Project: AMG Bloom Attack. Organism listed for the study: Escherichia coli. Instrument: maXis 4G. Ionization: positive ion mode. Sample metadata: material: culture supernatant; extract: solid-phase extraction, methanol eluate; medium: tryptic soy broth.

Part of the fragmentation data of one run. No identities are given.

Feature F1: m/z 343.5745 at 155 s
86.064[0.07]
112.044[0.11]
120.035[0.08]
127.038[0.08]
142.044[0.36]
155.023[0.07]
156.036[0.18]
169.045[0.17]
186.065[0.12]
197.030[0.08]
214.050[0.35]
229.069[1.00]
230.071[0.09]
311.067[0.11]

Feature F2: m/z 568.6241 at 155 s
84.050[0.05]
86.064[0.10]
115.042[0.07]
129.053[0.10]
198.049[0.09]
213.008[0.10]
226.033[0.22]
230.028[1.00]
231.026[0.11]
339.077[0.07]
468.072[0.06]

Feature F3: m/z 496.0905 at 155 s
86.065[0.10]
110.031[0.08]
183.008[0.07]
183.080[0.30]
215.058[0.11]
229.069[0.08]
230.074[0.06]
266.015[0.36]
267.015[0.05]
328.100[0.10]
351.071[1.00]
352.073[0.17]
379.054[0.23]
380.055[0.06]

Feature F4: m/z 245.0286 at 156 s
98.020[0.10]
120.031[0.59]
121.035[0.06]
153.002[0.05]
154.011[0.35]
172.041[0.05]
217.044[0.07]
245.029[1.00]

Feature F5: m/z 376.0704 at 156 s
86.061[0.07]
120.032[0.33]
217.045[0.17]
229.062[1.00]
230.064[0.06]
245.029[0.16]
376.070[0.31]

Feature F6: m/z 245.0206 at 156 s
98.017[0.10]
120.028[0.42]
121.031[0.03]
152.998[0.03]
154.006[0.18]
172.039[0.03]
217.038[0.08]
245.021[1.00]

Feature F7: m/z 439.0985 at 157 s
86.058[0.35]
98.016[0.04]
116.019[0.19]
183.069[0.49]
184.071[0.05]
211.051[1.00]
212.054[0.09]
229.054[0.37]
324.086[0.60]
325.087[0.09]
326.065[0.34]
327.067[0.05]
439.099[0.79]

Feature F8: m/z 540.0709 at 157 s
86.059[0.17]
141.039[0.10]
155.049[0.12]
183.032[0.08]
183.069[0.16]
200.051[0.66]
201.053[0.07]
211.051[0.08]
215.045[1.00]
216.046[0.11]
228.034[0.14]
308.062[0.07]
316.048[0.08]
537.068[0.07]

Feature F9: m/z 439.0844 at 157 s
86.055[0.37]
116.016[0.18]
183.062[0.44]
184.066[0.05]
211.044[1.00]
212.048[0.11]
229.046[0.42]
230.049[0.05]
324.075[0.61]
325.077[0.08]
326.054[0.36]
327.055[0.06]
439.085[0.73]

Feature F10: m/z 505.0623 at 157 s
86.056[0.08]
136.011[0.22]
226.012[0.05]
229.046[1.00]
230.005[0.16]
230.048[0.11]
249.043[0.12]

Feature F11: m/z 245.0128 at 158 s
98.013[0.12]
120.024[0.69]
121.026[0.06]
152.991[0.03]
154.001[0.34]
172.034[0.06]
217.029[0.12]
245.013[1.00]

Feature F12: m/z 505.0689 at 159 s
86.056[0.09]
136.013[0.27]
212.990[0.05]
215.039[0.04]
226.015[0.06]
229.050[1.00]
230.008[0.23]
230.053[0.11]
249.046[0.10]
277.029[0.04]

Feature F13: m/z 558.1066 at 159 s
171.082[0.04]
263.034[0.25]
360.049[1.00]
361.052[0.21]

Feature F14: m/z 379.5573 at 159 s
84.011[0.27]
102.014[0.47]
118.039[1.00]
120.032[0.47]
143.061[0.54]
171.045[0.48]
199.028[0.30]
217.048[0.90]
227.013[0.53]
229.027[0.34]
245.030[0.79]
268.059[0.48]
326.041[0.24]
344.044[0.66]

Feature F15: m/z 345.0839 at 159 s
86.061[0.28]
110.027[1.00]
116.024[0.49]
165.993[0.08]
178.063[0.30]
179.067[0.06]
183.077[0.09]
223.066[0.52]
224.070[0.07]
229.064[0.67]
230.068[0.06]
234.031[0.07]
251.050[0.85]
252.051[0.09]

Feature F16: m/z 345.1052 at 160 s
86.067[0.24]
110.034[1.00]
116.031[0.27]
166.006[0.08]
178.074[0.30]
183.088[0.06]
206.058[0.04]
217.077[0.06]
223.081[0.53]
224.082[0.07]
229.078[0.66]
230.081[0.07]
251.066[0.78]
252.069[0.08]

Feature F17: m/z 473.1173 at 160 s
120.039[0.05]
217.061[0.17]
229.078[1.00]
230.081[0.11]
245.046[0.11]
376.097[0.07]
473.119[0.06]

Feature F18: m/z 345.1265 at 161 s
83.037[0.06]
86.072[0.30]
110.040[1.00]
116.038[0.34]
138.028[0.08]
166.017[0.06]
178.085[0.32]
183.096[0.06]
217.089[0.08]
223.095[0.44]
224.099[0.08]
229.091[0.61]
251.081[0.89]
252.083[0.09]

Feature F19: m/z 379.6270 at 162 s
84.026[0.28]
116.043[0.23]
118.060[1.00]
120.054[0.74]
136.046[0.29]
143.086[0.48]
171.075[0.45]
199.067[0.22]
217.088[0.92]
227.054[0.82]
229.069[0.24]
245.076[0.81]
268.108[0.44]
344.108[0.71]

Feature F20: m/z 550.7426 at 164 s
127.074[0.06]
133.048[0.05]
136.063[0.27]
155.067[0.18]
183.133[0.10]
213.068[0.08]
217.114[0.13]
230.093[1.00]
231.095[0.11]
235.123[0.18]
245.106[0.10]
263.116[0.09]
337.194[0.13]
365.185[0.18]

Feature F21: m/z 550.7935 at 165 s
120.081[0.07]
127.087[0.06]
136.076[0.34]
155.081[0.26]
183.149[0.14]
213.088[0.11]
217.134[0.15]
230.114[1.00]
231.116[0.14]
235.145[0.21]
245.127[0.13]
263.139[0.10]
337.224[0.13]
365.219[0.21]

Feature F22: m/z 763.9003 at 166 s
130.051[0.07]
136.077[0.09]
147.076[0.15]
155.081[0.11]
183.150[0.13]
211.143[0.05]
217.136[0.09]
230.113[0.10]
244.130[1.00]
245.131[0.18]
252.135[0.08]
337.226[0.10]
365.217[0.08]
656.326[0.13]

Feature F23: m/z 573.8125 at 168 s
120.081[0.08]
171.148[0.23]
195.113[0.05]
199.144[0.12]
215.138[0.08]
217.133[0.06]
230.115[0.14]
245.126[0.05]
344.180[0.06]
426.213[0.06]
474.744[1.00]
475.245[0.68]
475.745[0.20]
508.235[0.05]

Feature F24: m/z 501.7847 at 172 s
86.097[0.60]
120.079[0.27]
127.087[0.29]
136.074[0.78]
155.081[0.27]
185.165[0.54]
213.161[0.43]
217.132[0.27]
229.155[1.00]
230.159[0.27]
245.127[0.20]
286.175[0.17]
383.226[0.58]
384.230[0.25]

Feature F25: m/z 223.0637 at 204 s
85.071[0.23]
136.932[0.25]
163.076[0.24]
163.123[0.12]
177.098[0.29]
178.036[0.14]
179.002[0.16]
181.005[0.24]
204.989[0.22]
209.015[1.00]
210.033[0.17]
211.052[0.30]
223.065[0.23]

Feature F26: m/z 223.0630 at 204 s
74.950[0.45]
118.001[0.41]
118.995[0.31]
125.037[0.57]
160.909[0.33]
164.084[0.45]
167.060[0.43]
169.956[0.53]
180.074[0.37]
183.974[0.43]
196.966[0.61]
197.135[0.94]
209.013[1.00]
216.119[0.43]

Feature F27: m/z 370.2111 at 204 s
122.097[0.17]
160.049[0.21]
169.164[0.15]
178.060[0.94]
183.152[0.24]
206.056[0.47]
207.061[0.16]
229.159[0.38]
232.008[0.13]
273.133[1.00]
274.142[0.27]
286.849[0.18]
301.130[1.00]
347.023[0.17]

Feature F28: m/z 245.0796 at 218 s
116.004[0.08]
120.078[0.19]
124.040[0.09]
124.065[0.07]
132.092[0.10]
143.996[0.07]
149.960[0.08]
162.004[0.19]
198.009[0.09]
204.011[0.12]
219.955[0.08]
223.993[0.10]
225.141[0.07]
245.081[1.00]

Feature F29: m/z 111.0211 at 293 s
87.004[0.23]
88.005[0.19]
88.022[0.23]
89.003[0.17]
96.012[0.09]
97.009[1.00]
97.028[0.23]
98.002[0.10]
105.015[0.10]
105.992[0.08]
106.013[0.73]
106.135[0.05]
107.010[0.20]
111.017[0.05]

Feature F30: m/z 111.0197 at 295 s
87.003[0.34]
88.004[0.15]
88.024[0.17]
93.002[0.10]
96.010[0.50]
97.009[1.00]
98.019[0.13]
100.005[0.09]
105.018[0.06]
106.015[0.42]
107.013[0.06]

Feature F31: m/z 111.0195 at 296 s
87.003[0.21]
87.039[0.14]
88.003[0.35]
96.010[0.55]
97.009[1.00]
98.004[0.14]
101.010[0.17]
102.964[0.09]
105.016[0.09]
106.014[0.63]
106.122[0.07]
107.011[0.40]

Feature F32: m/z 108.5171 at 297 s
86.006[0.09]
87.004[1.00]
95.011[0.06]
96.009[0.41]
98.008[0.10]

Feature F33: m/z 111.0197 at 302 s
79.001[0.05]
87.005[0.11]
88.005[0.08]
88.025[0.06]
96.010[0.12]
97.009[1.00]
97.031[0.25]
97.064[0.06]
98.007[0.30]
99.014[0.06]
106.015[0.76]
107.011[0.11]
109.018[0.10]
111.019[0.07]

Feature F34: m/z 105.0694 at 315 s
79.054[0.20]
103.055[0.14]
105.068[1.00]

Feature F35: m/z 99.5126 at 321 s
88.024[0.19]
89.004[0.23]
96.013[0.66]
97.010[1.00]
97.030[0.38]
97.994[0.30]
98.002[0.36]

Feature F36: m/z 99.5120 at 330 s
88.002[0.18]
96.004[0.12]
97.008[1.00]
97.030[0.12]
98.010[0.08]

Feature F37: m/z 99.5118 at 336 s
88.019[0.12]
89.003[0.10]
92.998[0.09]
96.008[0.13]
97.008[1.00]
98.008[0.12]

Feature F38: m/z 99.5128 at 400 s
83.084[0.07]
88.003[0.34]
88.119[0.13]
97.009[1.00]
98.005[0.08]

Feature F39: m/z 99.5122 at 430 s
97.010[1.00]
97.507[0.13]
99.516[0.32]

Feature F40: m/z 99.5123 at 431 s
74.936[0.09]
78.997[0.13]
88.007[0.29]
89.001[0.12]
97.009[1.00]

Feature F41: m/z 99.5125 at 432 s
74.938[0.06]
83.996[0.10]
88.004[0.15]
97.010[1.00]
98.005[0.20]

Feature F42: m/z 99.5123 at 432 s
78.998[0.07]
88.005[0.40]
88.025[0.10]
97.010[1.00]
98.012[0.10]

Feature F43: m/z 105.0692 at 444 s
79.054[0.19]
105.068[1.00]

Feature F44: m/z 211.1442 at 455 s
82.946[0.06]
83.087[0.04]
86.097[0.11]
111.049[0.07]
119.059[0.05]
144.988[0.06]
153.067[0.11]
164.115[0.09]
168.076[0.06]
168.917[0.04]
183.150[0.06]
194.113[0.07]
197.066[0.06]
211.147[1.00]

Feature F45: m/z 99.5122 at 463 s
79.000[0.15]
88.005[0.28]
92.950[0.11]
94.943[0.06]
97.009[1.00]

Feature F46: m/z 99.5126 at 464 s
89.002[0.09]
92.948[0.09]
97.007[1.00]
98.008[0.13]

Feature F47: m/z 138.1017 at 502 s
80.947[0.03]
84.081[0.06]
96.056[0.07]
97.078[0.06]
120.080[0.07]
121.076[0.09]
138.105[1.00]

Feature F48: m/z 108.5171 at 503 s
99.512[0.96]
106.021[1.00]
108.518[0.89]

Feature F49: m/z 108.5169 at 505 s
87.006[1.00]
87.987[0.91]
88.998[0.36]
93.038[0.61]

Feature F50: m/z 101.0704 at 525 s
97.010[0.09]
101.071[1.00]

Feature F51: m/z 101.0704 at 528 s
98.008[0.15]
101.070[1.00]

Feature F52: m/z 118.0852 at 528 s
94.946[0.09]
118.085[1.00]

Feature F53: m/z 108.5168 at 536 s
99.514[1.00]

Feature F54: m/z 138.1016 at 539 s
80.045[0.05]
80.944[0.04]
81.044[0.10]
95.060[0.09]
110.058[0.07]
118.957[0.10]
121.073[0.07]
122.065[0.11]
123.073[0.10]
138.100[1.00]

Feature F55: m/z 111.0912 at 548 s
82.072[0.05]
88.003[0.09]
97.009[0.95]
98.009[0.08]
106.014[0.45]
109.015[0.05]
111.090[1.00]

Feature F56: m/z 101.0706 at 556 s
97.509[0.07]
101.070[1.00]

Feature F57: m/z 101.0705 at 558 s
100.071[0.06]
101.070[1.00]
101.112[0.11]

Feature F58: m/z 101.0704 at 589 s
101.052[0.29]
101.071[1.00]
101.107[0.13]

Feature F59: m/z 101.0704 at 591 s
83.084[0.05]
101.071[1.00]

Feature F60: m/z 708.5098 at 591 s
251.048[0.15]
327.082[0.23]
383.139[0.19]
439.202[0.38]
495.266[0.65]
496.269[0.18]
551.330[0.17]
607.387[0.18]
608.397[0.13]
663.455[1.00]
664.456[0.33]
706.144[0.23]
706.485[0.31]
706.821[0.21]
